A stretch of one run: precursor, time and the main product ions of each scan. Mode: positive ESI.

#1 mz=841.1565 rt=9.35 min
[146.981,30]|[164.994,4]|[184.073,100]|[185.076,18]|[186.084,6]|[599.510,9]|[600.491,7]|[723.495,5]|[781.471,4]|[782.569,15]|[783.574,8]|[784.581,4]|[837.595,3]|[841.159,36]

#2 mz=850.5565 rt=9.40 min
[146.982,100]|[223.065,38]|[285.010,25]|[299.056,37]|[355.070,85]|[356.069,32]|[359.026,33]|[371.098,26]|[577.517,29]|[599.504,46]|[723.438,21]|[723.488,46]|[782.568,74]|[783.571,35]

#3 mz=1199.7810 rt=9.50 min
[146.984,10]|[184.075,9]|[625.532,10]|[723.490,10]|[749.515,16]|[750.510,10]|[782.576,26]|[783.568,18]|[802.536,9]|[808.586,66]|[809.508,8]|[809.581,28]|[810.579,12]|[1199.780,100]

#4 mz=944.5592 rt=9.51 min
[146.984,39]|[184.069,10]|[226.949,21]|[603.488,10]|[603.521,15]|[625.442,10]|[625.521,36]|[626.514,18]|[749.504,41]|[750.510,16]|[782.551,14]|[808.577,100]|[809.583,35]|[810.593,22]

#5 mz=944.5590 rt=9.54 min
[146.983,71]|[158.961,14]|[226.951,37]|[625.449,12]|[625.518,43]|[626.509,13]|[627.509,9]|[749.506,37]|[750.509,24]|[751.511,6]|[808.585,100]|[809.587,52]|[810.597,18]|[811.586,7]

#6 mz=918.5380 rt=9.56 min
[146.950,15]|[146.982,100]|[577.526,16]|[578.525,17]|[599.493,47]|[600.500,22]|[723.485,53]|[724.506,21]|[782.566,95]|[783.570,58]|[784.481,22]|[784.531,14]|[784.583,13]|[785.494,12]

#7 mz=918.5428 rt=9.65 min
[146.983,72]|[226.951,11]|[577.515,16]|[578.509,7]|[599.496,35]|[600.484,13]|[723.496,44]|[724.483,19]|[725.525,7]|[782.568,100]|[783.572,50]|[784.489,28]|[784.596,6]|[808.595,8]

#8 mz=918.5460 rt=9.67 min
[146.959,11]|[146.982,76]|[577.524,18]|[599.504,28]|[600.471,10]|[600.506,9]|[723.496,34]|[724.503,21]|[782.570,100]|[783.573,45]|[784.483,9]|[784.562,12]|[915.168,12]|[916.180,26]

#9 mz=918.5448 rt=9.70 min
[146.983,65]|[577.524,11]|[599.496,29]|[600.499,10]|[723.495,43]|[724.490,22]|[782.466,15]|[782.571,100]|[783.561,39]|[784.488,23]|[784.570,13]|[915.128,22]|[915.177,41]|[916.181,44]

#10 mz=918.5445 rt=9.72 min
[146.982,75]|[577.513,18]|[597.490,7]|[599.422,8]|[599.503,37]|[600.489,9]|[723.486,36]|[724.501,15]|[782.569,92]|[783.573,43]|[784.493,13]|[784.585,12]|[915.180,73]|[916.178,100]

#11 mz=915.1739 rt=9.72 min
[146.981,27]|[577.538,7]|[595.461,5]|[599.506,21]|[600.511,8]|[721.466,6]|[723.492,23]|[724.490,10]|[778.537,11]|[779.543,8]|[780.563,4]|[782.566,51]|[783.579,15]|[915.175,100]

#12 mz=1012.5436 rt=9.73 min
[146.984,61]|[226.952,32]|[625.529,24]|[626.498,13]|[740.519,8]|[749.507,39]|[750.453,9]|[750.515,17]|[751.500,9]|[808.585,100]|[809.586,72]|[810.525,14]|[810.585,17]|[810.647,10]

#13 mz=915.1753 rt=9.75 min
[146.981,61]|[184.074,9]|[577.493,8]|[577.539,5]|[599.500,35]|[600.484,10]|[722.442,5]|[723.498,29]|[724.472,11]|[778.521,11]|[780.527,8]|[782.568,72]|[783.571,17]|[915.174,100]

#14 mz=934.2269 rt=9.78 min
[625.512,1]|[808.577,3]|[809.584,1]|[929.223,2]|[930.229,45]|[931.227,100]|[932.226,69]|[934.228,17]

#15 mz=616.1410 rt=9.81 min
[167.056,7]|[240.096,7]|[241.095,12]|[287.007,7]|[299.051,8]|[300.060,10]|[301.059,8]|[355.068,6]|[357.073,8]|[358.059,8]|[359.070,6]|[420.990,5]|[421.995,6]|[616.140,100]

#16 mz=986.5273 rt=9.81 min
[146.982,27]|[577.522,10]|[599.511,13]|[723.499,26]|[724.509,12]|[749.501,11]|[782.566,100]|[783.473,10]|[783.569,39]|[784.493,12]|[784.566,9]|[785.579,8]|[808.579,11]|[809.550,9]

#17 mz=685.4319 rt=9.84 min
[685.431,100]

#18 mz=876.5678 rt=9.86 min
[146.982,72]|[213.144,12]|[217.105,9]|[603.544,22]|[604.535,9]|[625.509,50]|[626.525,29]|[627.534,7]|[749.507,43]|[750.512,28]|[751.527,10]|[808.580,100]|[809.584,53]|[810.586,23]

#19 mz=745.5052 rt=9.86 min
[135.115,6]|[146.984,7]|[184.071,100]|[314.271,6]|[385.282,10]|[495.286,6]|[551.301,5]|[601.514,6]|[603.541,17]|[604.546,9]|[673.602,9]|[675.645,6]|[685.421,21]|[686.439,12]

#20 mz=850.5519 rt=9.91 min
[146.981,99]|[216.923,18]|[577.515,36]|[578.527,10]|[588.527,12]|[599.497,59]|[600.501,17]|[723.488,61]|[724.491,28]|[725.496,12]|[782.563,100]|[783.558,37]|[784.488,15]|[784.573,16]

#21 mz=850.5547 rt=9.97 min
[146.982,99]|[216.916,7]|[577.520,29]|[578.515,10]|[599.504,39]|[600.502,20]|[723.401,9]|[723.488,65]|[724.498,30]|[782.447,12]|[782.565,100]|[783.567,30]|[784.482,15]|[784.572,15]

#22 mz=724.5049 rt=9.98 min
[146.983,6]|[184.071,4]|[542.495,8]|[543.437,9]|[588.534,100]|[589.408,5]|[589.530,25]|[590.538,6]|[666.477,7]|[667.429,5]|[667.490,4]|[685.438,87]|[686.436,36]|[687.451,6]

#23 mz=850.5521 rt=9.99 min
[146.981,90]|[216.919,9]|[577.518,17]|[578.522,15]|[599.492,48]|[600.500,23]|[723.487,45]|[724.503,15]|[725.506,13]|[782.402,9]|[782.564,100]|[783.572,40]|[784.492,9]|[784.578,14]

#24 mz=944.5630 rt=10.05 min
[146.983,59]|[603.528,12]|[625.521,34]|[626.525,16]|[627.528,8]|[749.516,41]|[750.450,9]|[750.514,13]|[808.474,12]|[808.585,100]|[809.502,13]|[809.587,37]|[810.523,7]|[810.587,17]

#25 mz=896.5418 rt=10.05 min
[146.983,72]|[623.509,25]|[645.491,100]|[646.457,17]|[646.494,31]|[647.490,17]|[769.468,69]|[770.487,31]|[771.486,13]|[782.556,13]|[808.586,14]|[828.549,91]|[829.552,47]|[832.567,15]

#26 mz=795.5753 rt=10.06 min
[146.983,34]|[184.074,100]|[185.078,9]|[723.490,13]|[737.508,9]|[739.485,8]|[749.487,10]|[750.513,8]|[778.547,8]|[782.569,26]|[783.565,9]|[791.529,9]|[793.543,8]|[795.570,12]

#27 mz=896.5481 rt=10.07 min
[146.982,66]|[184.071,15]|[623.461,13]|[624.514,12]|[645.480,66]|[646.485,36]|[769.363,12]|[769.449,47]|[769.487,46]|[770.484,20]|[828.455,17]|[828.554,100]|[829.556,44]|[830.562,14]

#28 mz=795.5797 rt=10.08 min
[146.981,32]|[184.074,100]|[613.519,4]|[625.520,8]|[723.494,8]|[732.468,5]|[733.495,5]|[749.512,8]|[751.516,6]|[782.569,20]|[783.575,8]|[786.600,5]|[791.529,7]|[792.563,7]

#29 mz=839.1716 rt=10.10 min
[146.979,18]|[184.072,100]|[185.070,6]|[355.065,6]|[357.065,5]|[599.495,4]|[600.503,5]|[652.534,5]|[719.436,4]|[723.485,9]|[778.537,4]|[782.564,11]|[783.578,5]|[839.173,49]

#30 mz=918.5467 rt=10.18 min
[146.982,77]|[577.509,13]|[595.469,8]|[599.502,40]|[600.495,19]|[601.487,10]|[721.456,11]|[723.499,47]|[724.505,19]|[779.550,14]|[782.570,100]|[783.572,52]|[784.521,11]|[784.592,14]

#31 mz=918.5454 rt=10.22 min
[146.982,80]|[577.518,21]|[599.435,10]|[599.500,37]|[600.499,24]|[723.495,58]|[724.496,26]|[778.553,9]|[780.544,18]|[782.568,100]|[783.572,56]|[784.509,14]|[784.588,29]|[795.496,9]

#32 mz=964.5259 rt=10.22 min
[146.983,40]|[239.094,21]|[299.062,34]|[355.079,18]|[623.516,16]|[645.489,69]|[646.472,25]|[769.413,25]|[769.482,43]|[770.467,34]|[808.596,23]|[828.551,100]|[829.561,49]|[830.563,17]

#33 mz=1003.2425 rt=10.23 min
[299.058,4]|[355.069,9]|[356.072,5]|[357.065,4]|[359.028,3]|[360.026,2]|[371.101,4]|[372.101,2]|[373.087,2]|[429.085,2]|[430.093,2]|[431.084,2]|[808.581,3]|[1003.243,100]

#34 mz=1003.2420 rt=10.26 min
[223.063,3]|[299.060,5]|[300.057,2]|[355.067,11]|[356.068,6]|[357.059,4]|[359.023,5]|[371.101,5]|[372.098,3]|[373.091,3]|[429.088,2]|[430.085,3]|[431.082,2]|[1003.244,100]

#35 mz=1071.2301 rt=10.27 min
[467.096,30]|[469.096,15]|[507.092,26]|[508.087,14]|[509.087,11]|[541.116,100]|[542.118,37]|[543.123,18]|[615.132,26]|[616.143,11]|[1003.233,37]|[1004.250,44]|[1005.244,34]|[1006.244,22]

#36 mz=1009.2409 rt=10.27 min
[146.983,2]|[625.510,2]|[749.517,2]|[750.506,2]|[808.588,13]|[809.583,3]|[828.542,2]|[1004.250,8]|[1004.991,3]|[1005.242,96]|[1005.971,2]|[1006.240,100]|[1007.239,62]|[1009.248,11]

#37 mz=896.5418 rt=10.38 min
[146.982,43]|[164.997,6]|[623.497,14]|[624.519,8]|[645.488,83]|[646.490,24]|[647.480,8]|[769.481,65]|[770.475,31]|[771.485,8]|[782.574,7]|[828.557,100]|[829.557,50]|[830.570,17]

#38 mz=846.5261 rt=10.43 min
[146.981,100]|[184.073,12]|[573.494,11]|[577.503,9]|[595.467,34]|[596.455,14]|[597.475,9]|[599.496,28]|[719.452,21]|[723.495,29]|[778.535,48]|[779.541,15]|[780.550,13]|[782.565,51]

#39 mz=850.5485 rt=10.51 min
[146.981,85]|[577.519,17]|[578.519,10]|[595.474,14]|[599.498,40]|[600.503,17]|[671.509,29]|[719.457,12]|[723.495,33]|[724.488,17]|[782.564,100]|[783.570,41]|[784.580,12]|[795.490,12]

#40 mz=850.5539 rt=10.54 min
[146.981,100]|[577.517,14]|[595.469,11]|[596.476,14]|[599.499,38]|[600.511,17]|[671.500,20]|[723.494,39]|[724.499,16]|[778.534,11]|[782.572,77]|[783.503,14]|[783.568,43]|[784.584,16]

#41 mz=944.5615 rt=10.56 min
[146.981,86]|[603.514,14]|[603.550,15]|[604.547,10]|[625.509,42]|[626.512,23]|[740.515,10]|[749.503,50]|[750.479,12]|[750.528,16]|[808.578,100]|[809.586,51]|[810.593,23]|[811.589,10]

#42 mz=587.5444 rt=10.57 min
[195.063,2]|[587.546,100]

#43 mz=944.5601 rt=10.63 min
[146.982,73]|[226.951,12]|[603.542,12]|[625.515,36]|[626.524,17]|[740.515,15]|[746.483,14]|[749.509,49]|[750.510,19]|[751.520,12]|[804.547,22]|[808.578,100]|[809.574,45]|[810.572,17]

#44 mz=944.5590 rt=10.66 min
[146.983,76]|[603.536,24]|[622.484,16]|[625.515,32]|[626.502,19]|[749.507,75]|[750.503,17]|[804.549,17]|[808.579,100]|[809.525,16]|[809.580,48]|[810.548,14]|[810.597,19]|[811.604,12]

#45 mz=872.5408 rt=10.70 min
[146.983,100]|[599.512,19]|[603.509,19]|[621.487,62]|[622.494,20]|[625.508,56]|[745.479,42]|[746.467,28]|[749.512,55]|[804.435,14]|[804.549,59]|[805.563,29]|[808.587,86]|[869.691,14]

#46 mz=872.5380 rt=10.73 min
[146.982,100]|[603.539,22]|[621.480,81]|[622.489,44]|[625.513,47]|[745.475,63]|[746.485,30]|[749.511,63]|[804.551,86]|[805.552,49]|[808.579,88]|[809.583,15]|[868.686,15]|[869.680,20]

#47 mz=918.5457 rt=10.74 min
[146.981,76]|[577.528,21]|[595.461,18]|[599.505,38]|[719.462,18]|[723.487,45]|[724.464,20]|[778.545,21]|[779.544,21]|[780.533,18]|[782.570,100]|[783.564,40]|[915.208,18]|[916.197,16]

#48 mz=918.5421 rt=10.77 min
[146.981,73]|[577.516,20]|[595.472,19]|[599.505,65]|[600.493,20]|[723.455,25]|[723.505,39]|[724.498,24]|[778.543,22]|[779.555,26]|[782.567,100]|[783.575,63]|[915.196,20]|[916.198,24]

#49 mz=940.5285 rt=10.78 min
[146.980,49]|[621.485,53]|[622.488,23]|[625.518,50]|[740.533,12]|[745.482,39]|[746.472,22]|[749.488,18]|[804.550,100]|[805.539,42]|[808.555,51]|[808.586,57]|[809.587,18]|[868.687,12]

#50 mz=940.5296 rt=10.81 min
[146.982,100]|[599.488,12]|[603.523,20]|[621.476,60]|[622.488,26]|[625.501,38]|[745.462,43]|[746.490,21]|[747.480,16]|[749.501,40]|[804.555,79]|[805.550,48]|[808.580,86]|[809.576,33]

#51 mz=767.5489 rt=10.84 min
[135.117,6]|[146.981,97]|[149.129,7]|[164.992,6]|[184.074,100]|[185.074,7]|[561.479,15]|[562.496,7]|[583.412,10]|[583.470,43]|[584.466,17]|[707.466,33]|[708.466,10]|[767.553,9]

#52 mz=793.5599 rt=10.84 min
[146.982,32]|[184.073,100]|[185.078,12]|[607.471,10]|[613.512,7]|[621.479,8]|[745.484,9]|[746.487,6]|[778.544,13]|[779.547,8]|[782.565,15]|[783.587,9]|[790.536,8]|[791.543,6]

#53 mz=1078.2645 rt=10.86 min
[299.055,4]|[300.054,3]|[355.070,11]|[356.066,5]|[357.068,6]|[359.026,4]|[360.023,3]|[371.091,4]|[372.100,5]|[373.087,3]|[429.090,3]|[804.548,5]|[808.567,4]|[1078.267,100]

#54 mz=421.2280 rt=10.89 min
[141.086,9]|[146.938,4]|[146.983,53]|[164.989,6]|[203.041,21]|[204.038,6]|[206.189,3]|[221.052,61]|[222.059,7]|[321.050,3]|[321.139,99]|[322.141,8]|[323.137,4]|[421.224,100]

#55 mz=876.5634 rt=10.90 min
[146.981,96]|[603.530,22]|[621.483,24]|[622.484,19]|[625.509,44]|[626.509,20]|[745.468,15]|[749.500,55]|[750.503,23]|[804.547,19]|[805.549,25]|[806.539,12]|[808.578,100]|[809.576,49]

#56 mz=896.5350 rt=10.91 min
[146.980,66]|[184.071,12]|[623.500,43]|[645.480,100]|[646.488,69]|[647.481,18]|[769.456,60]|[770.458,28]|[771.488,18]|[778.530,12]|[828.549,91]|[829.425,12]|[829.551,51]|[830.537,17]

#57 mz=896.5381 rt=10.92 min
[146.982,85]|[164.988,10]|[623.471,13]|[645.390,11]|[645.484,88]|[646.492,26]|[769.465,53]|[770.480,24]|[771.475,10]|[828.555,100]|[829.542,38]|[829.561,41]|[830.507,11]|[830.560,16]

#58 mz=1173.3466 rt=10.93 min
[146.984,20]|[184.075,100]|[723.492,17]|[745.469,17]|[746.484,14]|[752.516,12]|[778.537,32]|[779.542,16]|[782.574,50]|[783.567,24]|[804.548,45]|[805.537,27]|[808.588,41]|[809.594,24]

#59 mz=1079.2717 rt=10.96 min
[146.979,35]|[622.480,10]|[749.499,12]|[750.516,9]|[804.547,34]|[805.564,39]|[806.551,12]|[808.513,16]|[808.584,62]|[809.584,32]|[810.589,12]|[1077.103,9]|[1077.259,95]|[1079.257,100]

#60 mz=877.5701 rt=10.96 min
[146.982,95]|[603.539,15]|[604.522,10]|[622.489,11]|[625.514,45]|[626.515,29]|[627.528,11]|[746.492,11]|[749.516,43]|[750.508,28]|[805.564,10]|[808.581,100]|[809.587,42]|[810.591,22]

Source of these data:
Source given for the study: animalia
Instrument: maXis
Preparation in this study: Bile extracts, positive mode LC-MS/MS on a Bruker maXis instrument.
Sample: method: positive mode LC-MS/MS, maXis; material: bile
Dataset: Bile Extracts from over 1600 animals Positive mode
